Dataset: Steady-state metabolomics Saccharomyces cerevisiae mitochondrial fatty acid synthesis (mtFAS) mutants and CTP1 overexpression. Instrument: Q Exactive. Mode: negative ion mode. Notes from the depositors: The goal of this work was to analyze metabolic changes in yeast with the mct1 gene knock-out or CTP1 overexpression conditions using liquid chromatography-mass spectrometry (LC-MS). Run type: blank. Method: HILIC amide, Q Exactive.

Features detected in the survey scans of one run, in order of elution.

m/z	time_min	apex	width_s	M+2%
190.082	2.92	1.0e6	4	-
134.000	2.92	9.9e5	3	-
161.011	2.92	9.9e5	3	-
162.050	2.92	9.7e5	5	-
158.036	2.92	5.3e6	4	-
104.026	2.92	4.9e6	4	-
121.028	2.92	4.4e6	3	-
132.021	2.92	4.3e6	4	-
124.015	2.92	3.9e6	2	-
99.020	2.92	3.4e6	6	-
102.010	2.92	3.3e6	3	-
174.042	2.92	3.0e6	3	-
119.037	2.92	2.9e6	4	-
77.014	2.92	2.9e6	4	-
106.005	2.92	2.4e6	3	-
106.047	2.92	2.3e6	3	-
130.029	2.92	2.3e6	3	-
103.018	2.92	2.2e6	3	-
97.005	2.92	2.2e6	3	-
176.058	2.92	2.2e6	4	-
215.069	2.92	2.1e6	4	-
121.056	2.92	2.0e6	4	-
120.061	2.92	1.8e6	3	-
136.015	2.92	1.7e6	4	-
135.040	2.92	1.5e6	4	-
123.031	2.92	1.5e6	4	-
165.042	2.92	1.5e6	4	-
185.066	2.92	1.5e6	4	-
80.002	2.92	1.4e6	3	-
94.005	2.92	1.3e6	4	-
122.040	2.92	1.2e6	7	-
98.036	2.92	1.1e6	29	-
129.021	2.92	1.1e6	1	-
174.050	2.92	1.0e6	3	-
113.036	2.92	1.0e6	9	-
101.000	2.93	1.7e6	4	-
137.060	2.93	1.2e6	4	-
148.015	2.93	1.6e6	4	-
183.051	2.93	9.7e5	3	-
120.061	2.94	1.8e6	2	-
184.071	2.94	1.4e6	2	-
236.069	2.94	1.3e6	4	-
206.047	2.94	1.0e6	4	-
81.046	2.95	4.7e6	8	-
173.058	2.95	1.9e6	4	-
106.036	2.97	4.1e6	1	-
124.015	2.97	2.7e6	1	-
145.016	2.97	2.3e6	1	-
106.005	2.97	2.1e6	2	-
93.029	2.97	1.1e6	2	-
132.032	2.97	1.1e6	2	-
134.895	2.98	2.2e6	1	-
281.248	2.98	1.3e6	3	-
162.087	2.98	1.1e6	8	-
116.929	2.98	4.2e6	12	-
283.264	2.98	1.8e6	5	-
82.030	2.99	5.9e6	6	-
279.111	2.99	4.5e6	1	-
134.060	2.99	3.9e6	8	-
276.100	2.99	3.4e6	2	-
291.111	2.99	3.3e6	4	-
176.094	2.99	2.9e6	6	-
262.084	2.99	2.6e6	3	-
236.094	2.99	2.4e6	3	-
317.127	2.99	2.2e6	3	-
214.093	2.99	1.8e6	3	-
238.073	2.99	1.8e6	3	-
330.122	2.99	1.6e6	3	-
266.079	2.99	1.4e6	1	-
254.079	2.99	1.4e6	1	-
186.086	2.99	1.4e6	6	-
346.153	2.99	1.3e6	6	-
189.089	2.99	1.2e6	5	-
212.069	2.99	1.1e6	6	-
315.111	2.99	1.1e6	3	-
288.100	2.99	1.1e6	2	-
106.038	3.00	5.5e6	3	-
106.046	3.00	2.3e6	3	-
358.153	3.00	9.7e5	2	-
296.126	3.00	1.9e6	2	-
332.137	3.00	1.9e6	3	-
292.131	3.00	1.8e6	3	-
250.110	3.00	1.1e6	9	-
250.084	3.01	3.4e6	2	-
277.095	3.01	1.5e6	1	-
307.106	3.01	1.0e6	8	-
255.233	3.02	2.3e6	3	-
96.960	3.02	1.2e6	14	-
133.016	3.04	3.0e6	3	-
97.005	3.04	2.3e6	3	-
101.000	3.04	2.2e6	3	-
142.016	3.04	1.8e6	3	-
80.002	3.04	1.4e6	2	-
236.069	3.04	1.3e6	7	-
128.013	3.04	1.2e6	4	-
148.015	3.04	1.2e6	3	-
134.000	3.04	1.2e6	3	-
160.015	3.04	1.1e6	4	-
162.042	3.04	1.1e6	5	-
163.026	3.04	1.0e6	3	-
154.029	3.04	9.4e5	5	-
108.021	3.04	6.1e6	1	-
82.041	3.04	5.9e6	2	-
200.058	3.04	5.4e6	6	-
104.026	3.04	5.2e6	4	-
190.074	3.04	4.7e6	6	-
135.031	3.04	4.4e6	1	-
238.085	3.04	4.3e6	1	-
132.021	3.04	4.3e6	1	-
144.044	3.04	4.3e6	2	-
124.015	3.04	4.3e6	2	-
144.020	3.04	4.0e6	1	-
185.047	3.04	3.9e6	3	-
241.084	3.04	3.8e6	7	-
146.047	3.04	3.8e6	2	-
212.058	3.04	3.8e6	1	-
148.063	3.04	3.7e6	9	-
197.058	3.04	3.2e6	1	-
253.084	3.04	3.1e6	2	-
208.063	3.04	3.0e6	2	-
174.042	3.04	2.9e6	2	-
102.010	3.04	2.9e6	3	-
186.042	3.04	2.8e6	1	-
235.074	3.04	2.8e6	1	-
154.041	3.04	2.7e6	2	-
167.036	3.04	2.7e6	2	-
198.042	3.04	2.6e6	2	-
129.034	3.04	2.6e6	3	-
114.010	3.04	2.6e6	4	-
156.032	3.04	2.6e6	2	-
119.049	3.04	2.5e6	7	-
227.069	3.04	2.4e6	1	-
209.058	3.04	2.2e6	3	-
168.032	3.04	2.2e6	3	-
226.085	3.04	2.2e6	1	-
103.018	3.04	2.1e6	1	-
140.026	3.04	2.1e6	4	-
189.042	3.04	2.0e6	3	-
221.058	3.04	2.0e6	2	-
268.095	3.04	2.0e6	6	-
183.031	3.04	2.0e6	3	-
180.032	3.04	2.0e6	2	-
103.031	3.04	1.9e6	3	-
226.093	3.04	1.9e6	1	-
194.047	3.04	1.8e6	3	-
185.058	3.04	1.8e6	2	-
211.063	3.04	1.7e6	2	-
169.040	3.04	1.7e6	5	-
175.026	3.04	1.7e6	2	-
174.031	3.04	1.6e6	2	-
128.026	3.04	1.6e6	3	-
224.058	3.04	1.6e6	3	-
123.032	3.04	1.5e6	2	-
207.042	3.04	1.4e6	6	-
211.082	3.04	1.3e6	2	-
183.042	3.04	1.3e6	3	-
225.053	3.04	1.3e6	6	-
108.034	3.04	1.3e6	3	-
158.060	3.04	1.2e6	1	-
224.069	3.04	1.2e6	5	-
132.032	3.04	1.1e6	3	-
134.047	3.04	9.4e5	4	-
112.986	3.05	1.6e6	3	-
135.971	3.05	1.1e6	6	-
134.895	3.06	3.5e6	3	-
288.100	3.06	1.1e6	1	-
291.111	3.07	3.1e6	1	-
279.111	3.07	3.0e6	2	-
303.111	3.07	2.2e6	2	-
309.122	3.07	1.5e6	1	-
277.095	3.07	1.5e6	1	-
292.095	3.07	1.4e6	2	-
261.089	3.07	1.4e6	1	-
253.103	3.07	1.4e6	3	-
197.066	3.07	1.4e6	1	-
144.032	3.07	1.3e6	6	-
310.142	3.07	1.2e6	2	-
302.116	3.07	1.2e6	3	-
214.085	3.07	9.8e5	6	-
106.038	3.09	5.4e6	3	-
106.046	3.10	2.3e6	6	-
141.021	3.10	4.3e6	3	-
145.016	3.11	2.9e6	2	-
124.015	3.11	2.8e6	3	-
118.005	3.12	2.6e6	3	-
121.056	3.12	1.5e6	5	-
106.049	3.12	1.2e6	6	-
92.029	3.12	1.2e6	6	-
107.013	3.12	9.5e5	3	-
278.116	3.13	3.4e6	2	-
291.111	3.13	2.2e6	2	-
307.142	3.13	2.1e6	2	-
296.126	3.13	2.0e6	1	-
247.074	3.13	1.4e6	2	-
331.142	3.13	1.3e6	2	-
151.099	3.13	1.2e6	4	-
334.153	3.13	1.2e6	2	-
250.110	3.13	1.2e6	1	-
229.121	3.13	1.1e6	3	-
323.137	3.13	1.1e6	4	-
